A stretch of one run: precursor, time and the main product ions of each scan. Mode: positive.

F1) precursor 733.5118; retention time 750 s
strong (>30%): 731.146 730.809 731.481 731.810
medium (5-30%): 679.457 563.367 467.300 505.325 117.089 438.282 175.131 621.408 438.782 730.473 496.325 447.288 389.249 380.243 730.139 564.378 525.343 157.121

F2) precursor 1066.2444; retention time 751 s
strong (>30%): 117.089 795.534 737.491 175.131 853.576 679.454 621.410 186.122 563.369 911.613 505.328 157.119 447.286 233.171 99.080 969.660 389.246 157.103 206.137 115.074 854.579 796.540

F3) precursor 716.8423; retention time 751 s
strong (>30%): 438.282 467.302 409.262 496.322 380.241 525.344 447.288 438.784 554.364 389.246 409.763 467.806 496.825 525.845 351.220
medium (5-30%): 505.329 583.385 117.090 554.866 380.744 313.194 679.452

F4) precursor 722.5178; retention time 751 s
strong (>30%): 467.303 438.283 496.324 409.261 525.344 679.451 496.825 467.805 447.288 438.784 380.242 525.846 389.245 554.364 621.410 505.328 409.764 563.369 583.385 380.743 554.868
medium (5-30%): 583.885

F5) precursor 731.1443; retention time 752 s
strong (>30%): 727.493 731.145 727.159 727.827
medium (5-30%): 726.821 621.414 679.453 728.162 706.481 563.367 505.327 726.494 447.286 706.814 726.158 175.132 365.144 706.143 249.056
weak (<5%): 307.101 725.811 707.128

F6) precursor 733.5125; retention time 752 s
strong (>30%): 731.145 731.478 730.812 731.815
medium (5-30%): 563.371 621.414 467.298 679.454 447.286 409.264 505.331 730.481 389.250 175.131 680.455 438.283 525.338 209.030
weak (<5%): 564.375 115.075 496.330 730.153

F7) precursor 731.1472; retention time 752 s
strong (>30%): 727.493 731.145 727.826 727.157
medium (5-30%): 726.826 679.451 563.371 621.410 505.325 728.162 706.479 117.090 447.283 706.812 249.057 307.100 706.142 726.492 726.149 423.184 203.088 175.131

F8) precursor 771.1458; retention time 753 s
strong (>30%): 725.821 725.486 726.156 726.489
medium (5-30%): 726.824 727.152

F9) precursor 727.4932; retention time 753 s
strong (>30%): 725.822 725.487

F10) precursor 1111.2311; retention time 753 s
strong (>30%): 1077.235 1076.734 1077.737 1078.239
medium (5-30%): 1078.740 1079.238
weak (<5%): 101.070

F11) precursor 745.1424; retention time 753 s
strong (>30%): 725.822 725.486 726.155
medium (5-30%): 726.490 726.824

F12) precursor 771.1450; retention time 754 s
strong (>30%): 725.821 725.487 726.155 726.490
medium (5-30%): 726.824
weak (<5%): 727.158

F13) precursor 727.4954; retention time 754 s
strong (>30%): 725.821 725.487

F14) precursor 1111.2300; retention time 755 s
strong (>30%): 1077.237 1076.732 1077.739 1078.241
medium (5-30%): 1078.737
weak (<5%): 1079.237 101.071

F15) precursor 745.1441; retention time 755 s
strong (>30%): 725.486 725.821 726.155 726.490
medium (5-30%): 726.823
weak (<5%): 727.157

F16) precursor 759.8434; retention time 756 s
strong (>30%): 759.844
medium (5-30%): 132.100 725.484 725.820 726.158 467.304 496.327 409.264 380.241 118.085 737.500 438.284 505.324 86.097 679.449 447.287 525.344 389.246
weak (<5%): 371.231 467.810 612.412 583.385

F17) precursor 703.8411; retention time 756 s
strong (>30%): 175.129 117.090 99.079 108.084 233.173 87.044 157.121 173.115
medium (5-30%): 115.072 447.288

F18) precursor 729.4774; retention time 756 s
strong (>30%): 725.822 726.156 726.491
medium (5-30%): 726.826 725.487 727.160

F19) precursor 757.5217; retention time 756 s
strong (>30%): 725.821 726.154 725.488 132.100 726.493
medium (5-30%): 118.085 438.280 737.492 505.329 679.455 175.131 447.288 563.371 467.305 389.249 86.096 467.803 621.411 117.090 496.824 380.237 525.344

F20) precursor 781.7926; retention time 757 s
strong (>30%): 725.821 725.487 726.155 726.493
medium (5-30%): 726.827 759.851 759.512
weak (<5%): 760.173 727.156

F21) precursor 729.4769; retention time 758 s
strong (>30%): 725.821 726.156 726.491
medium (5-30%): 726.826 725.487 727.159

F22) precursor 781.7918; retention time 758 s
strong (>30%): 725.486 725.821 726.155
medium (5-30%): 726.491 726.823 759.844 760.183 759.508 727.163
weak (<5%): 760.509

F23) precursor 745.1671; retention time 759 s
strong (>30%): 725.823 725.488 745.169 726.156
medium (5-30%): 726.492 726.827
weak (<5%): 438.284 727.160 467.303 496.323

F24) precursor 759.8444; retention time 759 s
strong (>30%): 759.844
medium (5-30%): 132.101 725.820 725.488 737.494 467.304 496.323 438.284
weak (<5%): 409.262 726.159 380.241 505.330 447.289 389.247 679.449 496.820 563.369 554.363 117.089 738.497 467.805 86.096

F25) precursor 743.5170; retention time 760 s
strong (>30%): 725.487 725.821 726.156
medium (5-30%): 726.490 726.825 409.260 438.281
weak (<5%): 447.288 737.494 496.322 467.305 621.413 679.455

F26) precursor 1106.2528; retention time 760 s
strong (>30%): 1106.255 1077.237 1076.737 1077.738
medium (5-30%): 1078.236 1078.737
weak (<5%): 853.579 679.456 795.537 117.091 737.495 725.820 621.408 725.490 186.122

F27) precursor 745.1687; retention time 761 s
strong (>30%): 745.170 725.823 725.489 726.159
medium (5-30%): 726.491 726.827
weak (<5%): 467.303 496.325 438.284 525.344 409.263 505.330 679.457 737.494 727.158

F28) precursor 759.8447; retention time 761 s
strong (>30%): 759.846
medium (5-30%): 132.100
weak (<5%): 438.283 725.820 467.303 725.488 409.262 726.156 679.456 505.330 447.288 389.249 737.492 467.808 621.409 525.344 496.325 380.241 438.786 86.097 409.764 186.122

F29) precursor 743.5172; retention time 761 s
strong (>30%): 725.488 725.824 726.157
medium (5-30%): 726.492 467.304 438.282 679.452 496.324 525.344 737.495 389.248 409.263 447.287
weak (<5%): 380.243 563.373 621.411 438.784 505.332 554.363 583.385 117.091 409.766

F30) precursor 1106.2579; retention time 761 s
strong (>30%): 1106.259 1077.238 1076.735
medium (5-30%): 1077.739 1078.237
weak (<5%): 795.533 1078.740 679.454 157.121 853.579 621.411 737.495 117.090 1103.785 911.629 563.370 725.824 1104.284 1103.272 854.585 186.121 233.173

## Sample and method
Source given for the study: food fermentation metagenome
Mass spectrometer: maXis
Preparation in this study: Standard ethanol extraction; C18 reversed-phase UHPLC, Bruker maXis Impact QTOF, positive polarity LC-MS/MS.
Extract: ethanol
Food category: Yeast
Material: European Ale Yeast
Method: C18 RP-UHPLC, positive polarity, maXis Impact
Data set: GFOP - Food - Plate18 fermentedLQ
